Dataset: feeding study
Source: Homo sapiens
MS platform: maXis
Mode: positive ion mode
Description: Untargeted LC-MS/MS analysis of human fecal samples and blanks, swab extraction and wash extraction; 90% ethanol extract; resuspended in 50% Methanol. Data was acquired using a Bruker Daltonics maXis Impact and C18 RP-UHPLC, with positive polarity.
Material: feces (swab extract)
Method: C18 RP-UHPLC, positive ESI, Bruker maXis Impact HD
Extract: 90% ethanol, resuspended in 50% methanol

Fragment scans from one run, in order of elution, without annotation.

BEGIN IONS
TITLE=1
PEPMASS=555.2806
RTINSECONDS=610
552.6412 100
123.0417 98
181.0851 85
237.1101 79
195.1003 75
295.1524 72
123.0828 55
197.0802 54
209.0779 51
251.1271 50
235.1326 50
255.1214 48
311.1494 47
309.1701 45
END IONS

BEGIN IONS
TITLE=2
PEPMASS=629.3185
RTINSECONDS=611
329.1584 100
181.0848 71
209.0779 68
123.0428 65
137.0589 61
255.1215 55
197.0788 55
311.1492 55
195.1010 51
223.0956 42
327.1435 41
193.0833 40
295.1526 39
237.1126 38
END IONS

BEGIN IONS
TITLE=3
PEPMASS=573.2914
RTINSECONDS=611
123.0427 100
329.1585 88
197.0788 71
137.0588 69
181.0848 64
255.1201 55
195.1000 55
179.0689 52
571.4726 49
193.0864 46
183.0643 44
209.0776 44
123.0820 43
267.1230 41
END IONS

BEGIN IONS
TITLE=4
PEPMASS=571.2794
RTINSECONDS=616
123.0426 100
209.0802 65
181.0844 63
137.0577 51
329.1590 49
123.0817 45
197.0798 43
311.1475 39
237.1120 35
267.1227 34
255.1211 33
193.0840 31
195.0997 30
313.1648 29
END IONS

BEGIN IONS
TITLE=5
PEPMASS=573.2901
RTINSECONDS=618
329.1617 100
123.0424 97
255.1210 74
195.1008 64
137.0592 63
209.0808 60
571.4700 56
181.0860 56
197.0795 54
295.1536 53
267.1258 47
251.1280 40
313.1662 36
573.2823 35
END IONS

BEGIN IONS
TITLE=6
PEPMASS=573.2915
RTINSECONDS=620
329.1598 100
123.0423 81
181.0846 69
255.1221 69
137.0583 60
571.4758 51
195.1002 50
197.0802 48
311.1490 38
313.1628 38
123.0809 37
209.0803 37
325.1634 34
183.0631 33
END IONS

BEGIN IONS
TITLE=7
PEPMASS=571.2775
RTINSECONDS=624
123.0431 100
181.0854 73
197.0797 67
329.1599 62
237.1120 60
267.1201 54
137.0581 53
195.1008 48
123.0824 48
209.0798 45
255.1202 42
313.1638 41
295.1519 35
569.3051 34
END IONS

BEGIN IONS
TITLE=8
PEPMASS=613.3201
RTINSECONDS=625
329.1606 100
123.0426 92
237.1106 88
181.0847 75
209.0809 66
193.0848 59
195.1002 59
295.1531 59
197.0810 58
255.1245 57
311.1502 54
341.1618 52
183.0647 52
313.1663 48
END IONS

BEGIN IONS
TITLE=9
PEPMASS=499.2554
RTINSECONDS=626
123.0429 100
181.0850 66
195.0997 55
237.1109 53
255.1215 47
197.0811 41
123.0818 40
209.0803 37
223.0945 36
295.1549 32
137.0588 29
235.1325 29
121.0640 29
267.1234 27
END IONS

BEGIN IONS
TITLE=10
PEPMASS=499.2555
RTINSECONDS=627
123.0430 100
181.0845 81
237.1105 62
123.0811 60
255.1225 55
195.1012 48
251.1276 44
124.0886 42
197.0802 37
295.1540 37
97.0657 35
137.0578 33
179.1079 32
177.0914 32
END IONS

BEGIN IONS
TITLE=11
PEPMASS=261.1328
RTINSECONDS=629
261.1337 100
259.1163 26
123.0802 11
97.0666 6
105.0703 6
119.0862 5
137.0969 5
107.0852 5
129.0708 4
101.0611 4
133.1018 4
103.0555 4
121.1032 3
163.1061 3
END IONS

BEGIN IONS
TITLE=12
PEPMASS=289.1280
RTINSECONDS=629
289.1280 100
287.1149 14
97.0666 13
123.0822 13
151.1135 9
113.0610 8
121.1025 8
149.0972 7
109.0675 6
133.1071 6
115.0764 6
109.1012 6
137.1318 5
163.1147 5
END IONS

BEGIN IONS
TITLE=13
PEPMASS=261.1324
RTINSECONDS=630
261.1330 100
259.1169 26
123.0818 11
137.0976 8
135.0793 5
139.0763 5
105.0713 4
147.0818 4
95.0872 3
119.0874 3
125.0589 3
163.1143 3
183.1043 3
END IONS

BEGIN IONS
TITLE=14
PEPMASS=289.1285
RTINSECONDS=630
289.1283 100
123.0810 29
95.0870 18
99.0457 10
119.0854 9
107.0850 9
121.1029 9
101.0608 8
121.0669 8
111.0787 8
109.0667 7
97.0672 7
287.1127 7
149.1353 7
END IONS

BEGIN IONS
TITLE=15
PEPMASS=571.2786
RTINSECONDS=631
123.0429 100
181.0861 77
329.1587 71
123.0823 66
137.0582 62
197.0795 55
267.1244 55
195.1021 47
255.1220 46
313.1641 46
295.1542 45
237.1111 43
209.0807 39
223.0944 37
END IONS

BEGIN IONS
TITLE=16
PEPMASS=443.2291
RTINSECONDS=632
123.0431 100
123.0820 58
255.1216 53
181.0846 42
183.0636 38
124.0882 37
237.1111 37
197.0787 32
137.0980 29
223.0953 27
209.0806 25
139.0760 24
195.1035 24
237.1496 23
END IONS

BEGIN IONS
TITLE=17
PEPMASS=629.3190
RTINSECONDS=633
329.1621 100
123.0429 86
181.0865 84
627.5362 67
197.0795 57
255.1222 56
137.0580 55
251.1283 50
209.0815 49
313.1631 46
123.0809 46
195.1010 45
97.0660 42
237.1099 41
END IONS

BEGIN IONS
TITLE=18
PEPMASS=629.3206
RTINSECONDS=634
329.1591 100
123.0422 98
181.0849 75
197.0809 71
209.0805 68
137.0596 58
341.1594 57
123.0824 53
627.5343 52
255.1224 48
237.1096 48
183.0645 46
195.1008 44
311.1472 43
END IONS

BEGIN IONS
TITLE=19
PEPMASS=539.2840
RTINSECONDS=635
282.2826 100
123.0425 86
123.0810 67
181.0850 55
237.1109 55
209.0790 37
179.0694 37
137.0961 33
295.1158 32
124.0880 31
221.1169 31
197.0806 30
537.2637 29
179.1073 29
END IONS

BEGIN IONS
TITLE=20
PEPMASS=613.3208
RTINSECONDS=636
123.0421 100
181.0847 94
329.1597 80
197.0792 63
209.0800 60
195.1006 56
295.1558 56
237.1104 46
123.0814 45
137.0589 45
311.1505 42
255.1240 42
183.0652 39
193.0859 35
END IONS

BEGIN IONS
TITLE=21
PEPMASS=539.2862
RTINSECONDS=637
282.2823 100
181.0869 40
295.1542 37
123.0424 35
123.0813 31
237.1119 27
124.0877 27
251.1255 27
195.1002 25
223.0955 24
137.0959 24
209.0797 24
279.1229 21
137.0589 20
END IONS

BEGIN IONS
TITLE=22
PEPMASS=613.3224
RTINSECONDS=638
123.0425 100
295.1559 65
329.1587 65
181.0850 58
195.0995 50
123.0822 47
341.1574 45
137.0588 42
209.0797 41
313.1644 38
311.1465 36
223.0964 36
197.0801 35
237.1107 35
END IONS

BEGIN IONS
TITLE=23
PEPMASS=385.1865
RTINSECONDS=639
255.1221 100
123.0809 37
123.0430 36
181.0849 31
139.0758 26
183.0632 25
137.0589 25
237.1113 24
253.1072 18
137.0986 16
109.1022 16
197.0784 15
124.0878 15
193.0845 15
END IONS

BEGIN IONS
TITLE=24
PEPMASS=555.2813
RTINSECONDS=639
123.0428 100
123.0809 72
124.0884 67
181.0854 67
552.6379 64
209.0804 56
137.0578 49
195.1013 45
255.1230 39
237.1112 36
295.1520 32
179.1068 31
251.1251 31
177.0907 31
END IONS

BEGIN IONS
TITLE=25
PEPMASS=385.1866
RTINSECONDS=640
255.1225 100
123.0807 58
123.0433 58
183.0635 54
121.0657 44
181.0861 42
237.1117 38
195.1017 34
124.0877 34
121.1027 28
223.0955 27
97.0659 27
197.0782 25
253.1053 25
END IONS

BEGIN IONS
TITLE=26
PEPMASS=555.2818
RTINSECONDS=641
123.0432 100
552.6398 86
237.1127 67
137.0587 64
123.0822 57
295.1519 50
124.0875 47
195.0993 44
223.0956 41
181.0860 41
209.0791 41
551.6368 40
235.1317 39
555.2888 39
END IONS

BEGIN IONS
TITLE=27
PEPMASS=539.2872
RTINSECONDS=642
282.2809 100
123.0433 42
123.0816 41
237.1121 36
209.0816 29
181.0853 28
124.0881 26
109.1029 25
295.1545 23
235.1320 22
123.1177 21
283.2827 20
539.2877 20
137.0962 20
END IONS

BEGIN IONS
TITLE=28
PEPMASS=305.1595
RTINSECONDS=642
305.1598 100
303.1436 23
123.0826 9
249.1129 7
95.0878 6
109.0645 6
169.0883 6
97.0646 5
149.0967 5
99.0450 5
137.0965 5
121.1003 4
161.0979 4
247.0986 4
END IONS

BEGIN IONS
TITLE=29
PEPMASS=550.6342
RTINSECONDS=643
550.6334 100
123.0815 10
137.0585 8
123.0425 7
109.1020 5
181.0838 5
124.0876 5
111.0813 5
255.1225 4
298.3532 4
295.1536 4
137.0968 4
237.1092 4
195.1009 4
END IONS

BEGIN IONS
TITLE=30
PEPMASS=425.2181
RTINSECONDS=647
124.0879 100
123.0816 77
425.2168 57
181.0856 56
237.1115 53
123.0423 53
179.0694 51
109.1027 42
295.1551 38
223.0968 38
423.2377 36
235.1336 32
153.0537 28
95.0863 27
END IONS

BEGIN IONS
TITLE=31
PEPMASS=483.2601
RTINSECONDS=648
124.0880 100
123.0822 62
123.0422 52
209.0824 41
195.1010 36
181.0860 35
235.1322 30
237.1149 30
295.1550 29
223.0957 28
253.1103 28
221.1194 25
293.1401 25
137.0593 24
END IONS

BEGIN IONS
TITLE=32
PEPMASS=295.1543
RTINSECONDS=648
179.0692 100
237.1139 62
123.0814 44
109.1022 30
295.1555 22
195.0990 21
235.0951 19
121.1020 18
137.0969 18
107.0860 17
135.0835 16
293.1373 16
161.1340 15
111.0443 14
END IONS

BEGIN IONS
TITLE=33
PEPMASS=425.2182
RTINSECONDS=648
124.0884 100
123.0430 63
123.0823 52
237.1119 51
179.0687 41
95.0864 27
181.0854 26
293.1406 26
423.2382 26
295.1567 24
179.1059 24
97.0669 24
255.1225 23
423.2020 23
END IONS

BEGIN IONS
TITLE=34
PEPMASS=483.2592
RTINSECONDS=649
124.0883 100
123.0808 45
123.0423 44
237.1131 37
195.1005 37
137.0592 29
481.2500 27
209.0823 27
181.0844 27
179.0693 23
179.1055 22
223.0972 20
235.1316 20
255.1230 18
END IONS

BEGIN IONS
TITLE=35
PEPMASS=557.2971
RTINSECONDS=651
123.0429 100
181.0843 55
237.1124 54
123.0822 53
195.1004 49
124.0871 47
137.0589 44
197.0800 42
209.0820 40
255.1223 40
179.1075 32
311.1496 31
313.1650 29
295.1544 28
END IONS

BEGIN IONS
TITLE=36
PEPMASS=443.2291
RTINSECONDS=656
124.0882 100
123.0814 92
123.0423 70
255.1228 56
237.1107 48
197.0798 45
97.0651 42
137.0962 42
195.1001 37
139.0764 33
135.0820 31
151.0768 29
295.1521 29
121.1026 28
END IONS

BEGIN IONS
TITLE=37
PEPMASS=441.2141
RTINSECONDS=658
124.0881 100
123.0427 75
123.0817 63
137.0974 38
181.0858 35
195.1022 35
251.1263 34
255.1226 33
197.0829 32
109.1024 31
295.1541 30
137.0590 27
183.0642 26
209.0813 26
END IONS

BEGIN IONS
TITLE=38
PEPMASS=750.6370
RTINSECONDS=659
151.0766 100
189.0929 43
191.1083 42
123.0428 37
255.1215 35
197.0795 31
137.0592 30
135.1181 30
385.1868 29
123.0813 28
195.1013 27
750.6409 27
181.0845 25
329.1592 24
END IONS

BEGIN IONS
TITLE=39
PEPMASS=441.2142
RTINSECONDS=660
124.0882 100
123.0815 59
123.0434 45
237.1121 37
209.0808 36
137.0970 25
235.1333 23
137.0590 21
179.1080 20
267.1223 20
193.0867 19
121.1019 19
251.1285 19
97.0666 19
END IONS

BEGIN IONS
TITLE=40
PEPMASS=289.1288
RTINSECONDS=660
289.1270 100
123.0819 37
97.0666 12
287.1161 10
101.0599 8
109.1033 8
121.1021 8
107.0852 7
99.0445 7
139.0790 7
153.0921 7
169.0880 7
111.0817 7
109.0657 6
END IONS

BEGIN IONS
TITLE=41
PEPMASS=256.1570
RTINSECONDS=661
137.0973 100
139.0764 24
109.1026 22
123.0824 21
179.1089 15
95.0864 15
97.0665 12
122.0739 11
119.0885 9
138.0996 8
111.0816 8
99.0449 8
149.0988 7
121.1063 7
END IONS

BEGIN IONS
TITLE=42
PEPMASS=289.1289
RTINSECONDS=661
289.1279 100
123.0810 29
139.1141 13
97.0651 12
287.1111 12
135.0820 8
145.1017 8
95.0849 8
137.0973 8
101.0623 7
119.0882 7
109.0648 7
169.0865 7
187.1101 7
END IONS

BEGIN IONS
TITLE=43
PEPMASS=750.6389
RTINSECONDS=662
151.0772 100
189.0934 49
191.1090 41
748.6207 30
255.1231 28
750.6337 26
387.2033 24
117.0924 22
329.1618 22
149.1348 22
195.1024 21
121.1031 21
137.0596 21
197.0807 20
END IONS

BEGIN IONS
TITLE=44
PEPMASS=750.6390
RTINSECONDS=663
151.0768 100
191.1084 34
189.0927 34
135.1175 33
123.0420 30
181.0853 29
748.6194 28
109.1027 28
255.1227 27
121.1023 25
329.1609 23
197.0814 22
209.0802 21
387.2036 20
END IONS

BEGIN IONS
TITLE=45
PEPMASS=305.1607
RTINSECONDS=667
305.1606 100
303.1444 14
123.0845 13
169.0885 9
139.1133 8
109.0667 8
149.0971 7
97.0655 6
115.0749 5
121.1018 5
107.0877 5
99.0442 4
147.1194 4
93.0728 4
END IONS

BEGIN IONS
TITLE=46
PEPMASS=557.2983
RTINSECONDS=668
124.0881 100
123.0428 85
123.0825 61
255.1225 46
237.1113 40
195.1022 38
179.0695 33
137.0580 33
311.1491 30
97.0653 28
137.0989 28
295.1572 28
193.0867 26
121.1016 26
END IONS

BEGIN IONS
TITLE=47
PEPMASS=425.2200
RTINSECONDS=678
124.0879 100
123.0818 32
123.0429 30
193.0845 27
237.1125 27
251.1291 21
179.1075 20
425.2192 20
179.0707 18
181.0879 17
195.1012 17
183.0688 16
139.0759 16
295.1550 15
END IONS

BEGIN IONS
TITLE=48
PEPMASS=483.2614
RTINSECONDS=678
124.0885 100
123.0830 43
123.0426 30
179.1071 26
237.1133 20
481.2573 19
223.0958 18
139.0763 17
109.1028 17
195.1020 17
209.0803 17
99.0455 16
183.0644 16
181.0854 16
END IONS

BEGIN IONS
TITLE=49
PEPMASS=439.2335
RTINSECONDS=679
124.0880 100
123.0431 42
123.0822 37
237.1133 36
109.1032 33
209.0811 31
137.0971 30
439.2347 28
179.1078 26
123.1198 25
193.0840 25
223.0958 23
437.2204 23
95.0869 19
END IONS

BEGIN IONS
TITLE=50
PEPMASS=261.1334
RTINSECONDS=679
261.1337 100
259.1194 22
123.0819 9
147.0798 7
119.0859 7
121.1060 5
124.0908 4
87.0493 4
93.0703 4
161.0986 3
131.0888 3
91.0569 3
135.1192 3
187.1141 3
END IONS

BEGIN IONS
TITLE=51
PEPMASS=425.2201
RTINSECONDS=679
124.0880 100
123.0814 57
123.0432 43
237.1145 29
425.2197 26
295.1550 25
181.0856 24
137.0972 24
235.1323 23
423.2374 22
179.1068 20
195.1029 20
97.0645 18
179.0709 16
END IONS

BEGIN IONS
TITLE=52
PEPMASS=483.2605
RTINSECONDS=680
124.0885 100
237.1124 34
123.0430 27
123.0821 26
235.1340 19
209.0806 17
195.0990 16
351.1776 16
483.2572 13
97.0662 13
193.0858 13
179.1066 13
109.1034 12
267.1234 11
END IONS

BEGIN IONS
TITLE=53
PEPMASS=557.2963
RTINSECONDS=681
124.0881 100
123.0819 53
137.0594 51
197.0811 50
123.0435 50
181.0850 46
137.0964 33
255.1233 33
209.0802 31
237.1111 30
295.1551 28
251.1277 26
179.0691 26
179.1069 24
END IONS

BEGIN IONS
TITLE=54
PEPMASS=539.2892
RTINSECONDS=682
282.2822 100
123.0823 75
124.0883 55
123.0436 45
181.0865 33
295.1561 30
237.1134 29
539.2921 27
179.0703 26
97.0676 25
195.1018 25
209.0795 23
283.2851 22
253.1057 21
END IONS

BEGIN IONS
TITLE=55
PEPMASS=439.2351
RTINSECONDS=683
124.0889 100
123.0817 36
123.0434 35
209.0818 28
237.1129 26
437.2181 25
97.0652 23
251.1288 23
177.0943 21
181.0851 21
109.1025 20
267.1201 19
169.0886 18
439.2414 18
END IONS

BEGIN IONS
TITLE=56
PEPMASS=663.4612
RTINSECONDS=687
495.2726 100
551.3361 68
439.2101 41
496.2742 41
607.3988 38
552.3399 27
608.4019 14
663.4580 13
383.1453 12
440.2115 12
123.0836 11
329.1612 11
255.1243 8
197.0804 7
END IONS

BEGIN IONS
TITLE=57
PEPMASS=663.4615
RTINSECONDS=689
495.2720 100
551.3338 57
496.2758 39
439.2088 36
607.3997 34
552.3391 24
608.4014 17
663.4606 11
383.1448 8
440.2111 8
497.2799 8
123.0432 6
197.0803 5
329.1568 5
END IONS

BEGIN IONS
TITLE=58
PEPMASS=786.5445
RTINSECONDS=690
124.0882 100
607.3987 49
551.3348 40
495.2709 32
663.4601 31
552.3386 19
664.4669 18
608.4027 17
123.0437 17
496.2789 15
125.0924 14
123.0829 12
255.1250 10
137.0584 9
END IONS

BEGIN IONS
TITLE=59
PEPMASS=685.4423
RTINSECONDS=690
685.4435 100
255.1245 10
123.0428 7
329.1608 7
381.1927 6
123.0813 6
181.0854 6
197.0804 6
237.1112 5
209.0796 5
369.1937 5
683.5979 4
193.0853 4
387.2014 4
END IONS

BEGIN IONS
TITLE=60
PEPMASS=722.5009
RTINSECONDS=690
551.3356 100
495.2722 96
607.3980 93
663.4612 58
608.4033 47
552.3386 40
685.4446 32
664.4661 29
496.2755 28
439.2090 23
686.4474 11
609.3987 8
123.0435 7
123.0823 7
END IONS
